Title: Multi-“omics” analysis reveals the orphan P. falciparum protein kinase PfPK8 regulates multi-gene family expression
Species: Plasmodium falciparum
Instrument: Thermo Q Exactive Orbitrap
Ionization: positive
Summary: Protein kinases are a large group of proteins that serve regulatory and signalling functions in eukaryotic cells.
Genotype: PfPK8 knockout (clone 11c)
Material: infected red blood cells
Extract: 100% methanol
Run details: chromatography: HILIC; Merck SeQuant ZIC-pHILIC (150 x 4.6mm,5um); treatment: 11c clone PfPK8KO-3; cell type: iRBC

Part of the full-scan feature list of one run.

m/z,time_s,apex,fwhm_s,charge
228.196,271,1.5e6,16,-
656.415,272,1.7e6,14,-
737.579,272,1.2e6,9,-
704.578,273,2.7e6,50,-
651.298,273,1.1e6,7,-
649.910,275,1.8e6,6,-
645.209,278,1.3e6,6,-
387.249,279,3.6e6,15,1
522.355,279,3.3e6,15,1
764.604,279,2.9e6,142,-
189.112,279,1.5e6,6,-
898.783,279,1.2e6,18,-
520.340,280,1.4e6,10,-
524.371,283,2.3e6,17,-
496.340,286,5.1e6,9,1
466.329,286,3.0e6,7,1
482.360,286,1.6e6,10,-
217.107,286,1.1e6,6,-
679.511,287,3.8e7,6,1
453.845,287,4.7e6,6,-
696.538,287,4.2e6,6,1
636.335,287,4.1e6,6,1
599.399,287,3.8e6,5,1
300.203,287,2.8e6,7,-
480.345,287,2.2e6,13,-
526.373,287,2.1e6,5,-
340.259,287,9.2e7,7,2
453.343,287,5.2e7,7,1
373.233,287,4.5e7,6,1
530.282,287,9.9e6,6,1
372.249,287,7.9e6,6,-
470.370,287,7.9e6,7,1
413.288,287,3.3e6,6,2
358.233,287,2.4e6,5,-
485.333,287,2.2e6,6,-
412.796,287,1.7e6,6,-
469.339,287,1.6e6,6,-
598.418,287,1.4e6,5,-
244.154,287,1.3e6,8,-
470.261,287,1.2e6,6,-
412.304,287,1.2e6,4,-
476.250,288,9.8e6,6,1
243.170,288,2.5e6,6,-
299.220,288,2.3e6,6,-
299.712,288,1.8e6,6,-
356.254,288,1.6e6,6,-
393.223,288,1.3e6,6,-
231.170,288,1.1e6,11,-
276.728,289,1.7e6,7,2
256.639,289,1.2e6,6,-
227.175,290,6.5e6,19,1
259.165,290,5.5e6,15,-
371.265,290,4.3e6,9,1
549.748,290,1.6e6,6,2
145.097,290,1.5e6,55,-
232.154,290,1.1e6,7,-
789.619,291,3.2e7,140,-
348.311,291,1.9e7,40,-
331.284,291,1.5e7,33,-
763.600,291,1.3e7,138,-
87.624,291,3.5e6,8,-
341.305,291,2.9e6,52,1
87.400,291,2.7e6,51,-
87.511,291,1.3e6,47,-
359.315,292,9.7e6,40,-
282.279,292,7.8e6,53,-
338.341,293,3.0e6,32,1
608.524,294,1.1e6,41,-
760.438,296,2.5e6,15,-
313.273,297,3.8e6,53,-
360.319,297,2.6e6,25,-
256.263,297,2.5e6,21,-
284.295,297,2.0e6,29,-
660.556,297,1.8e6,72,1
662.570,297,1.1e6,74,1
376.342,298,1.9e7,45,1
638.571,298,7.1e6,76,-
349.314,298,4.2e6,24,1
87.624,298,3.7e6,90,-
634.540,298,3.1e6,54,-
332.287,298,3.1e6,19,-
283.282,298,1.8e6,39,-
87.735,298,1.7e6,26,-
614.568,298,1.6e6,79,-
414.234,298,1.5e6,13,1
247.166,298,1.4e6,24,-
339.290,299,1.2e6,12,-
611.544,299,1.3e6,51,-
586.540,301,1.6e6,63,-
632.525,301,1.1e6,45,-
610.540,302,3.0e6,50,-
635.543,302,1.3e6,58,-
639.575,303,3.0e6,72,-
636.556,304,4.5e6,69,1
613.559,304,3.4e6,74,-
212.095,305,6.5e6,96,-
128.070,305,1.6e6,56,-
612.556,311,8.8e6,72,-
640.586,312,5.1e6,99,-
118.086,317,1.6e6,84,-
238.115,319,1.2e6,24,-
87.400,322,2.2e6,59,-
343.197,322,1.6e6,40,-
760.702,322,1.1e6,17,-
641.590,323,2.5e6,90,-
87.735,323,1.7e6,8,-
760.468,323,1.4e6,10,-
87.176,323,1.2e6,36,-
1130.309,323,1.2e6,65,-
87.735,336,1.5e6,15,-
87.735,358,1.3e6,19,-
417.198,367,2.0e6,58,-
87.399,371,1.1e6,8,-
850.784,399,2.1e6,103,-
902.815,399,2.1e6,130,-
896.769,401,1.9e6,101,-
876.800,403,4.0e6,125,1
898.785,403,3.1e6,106,1
872.769,403,2.8e6,99,1
870.754,403,1.3e6,76,-
897.773,403,1.1e6,83,-
874.784,404,3.7e6,97,1
848.769,404,2.1e6,96,1
924.800,404,1.5e6,101,-
903.819,404,1.4e6,97,1
851.788,404,1.2e6,116,-
846.754,404,1.1e6,68,-
900.799,405,2.9e6,115,1
130.159,426,1.2e6,53,-
790.557,438,1.1e6,79,1
813.684,460,1.4e7,31,1
815.698,460,1.0e7,40,1
787.668,461,3.8e6,20,1
401.264,461,3.0e6,74,1
811.668,461,2.6e6,19,1
785.653,461,1.5e6,16,1
149.023,461,1.3e6,33,-
731.606,462,3.0e6,12,1
733.619,462,1.2e6,18,1
215.175,463,3.2e6,19,1
122.096,463,1.8e6,18,1
703.575,464,2.6e7,9,1
701.559,464,2.0e6,9,1
729.590,464,1.2e6,8,-
243.170,465,5.0e6,10,1
689.559,465,2.1e6,8,1
675.543,465,2.0e6,8,-
230.248,465,1.6e6,7,-
198.149,465,1.2e6,10,-
387.249,466,8.4e7,6,1
441.343,466,4.9e6,7,-
216.159,466,2.8e6,7,1
329.243,466,2.6e6,5,-
480.345,466,1.7e6,7,1
300.290,466,1.5e6,6,-
469.339,467,4.2e6,7,-
496.340,467,3.2e6,7,-
613.417,467,2.2e6,6,1
442.324,467,2.0e6,5,1
522.355,467,1.8e6,7,1
601.335,467,1.3e6,4,-
480.309,467,1.3e6,5,-
482.323,467,1.2e6,6,1
453.343,468,2.9e8,6,1
679.511,468,2.3e8,5,1
470.370,468,5.1e7,6,1
696.538,468,2.4e7,5,1
485.333,468,2.7e6,5,1
524.371,468,2.1e6,7,1
597.433,468,2.0e6,5,-
454.293,468,2.0e6,6,-
598.415,468,1.9e6,4,1
905.680,468,1.9e6,4,1
355.063,468,1.8e6,6,-
636.335,468,1.8e6,7,1
151.096,468,1.8e6,5,-
229.155,468,1.8e6,7,-
701.492,468,1.7e6,4,1
466.328,468,1.6e6,6,-
130.086,468,1.5e6,4,-
467.324,468,1.4e6,5,-
711.503,468,1.3e6,5,-
412.304,468,1.2e6,6,-
227.175,469,4.0e7,6,1
453.845,469,1.6e7,6,1
530.282,469,1.2e7,7,1
371.265,469,8.0e6,5,1
242.284,469,4.4e6,6,1
247.166,469,4.0e6,6,1
298.347,469,3.7e6,7,1
231.170,469,3.1e6,5,-
372.248,469,3.0e6,6,-
326.378,469,1.9e6,6,1
189.123,469,1.5e6,19,-
168.123,469,1.5e6,5,-
272.197,469,1.5e6,4,-
124.087,469,1.4e6,14,-
451.327,469,1.3e6,6,-
298.311,469,1.2e6,6,-
244.154,469,1.1e6,7,-
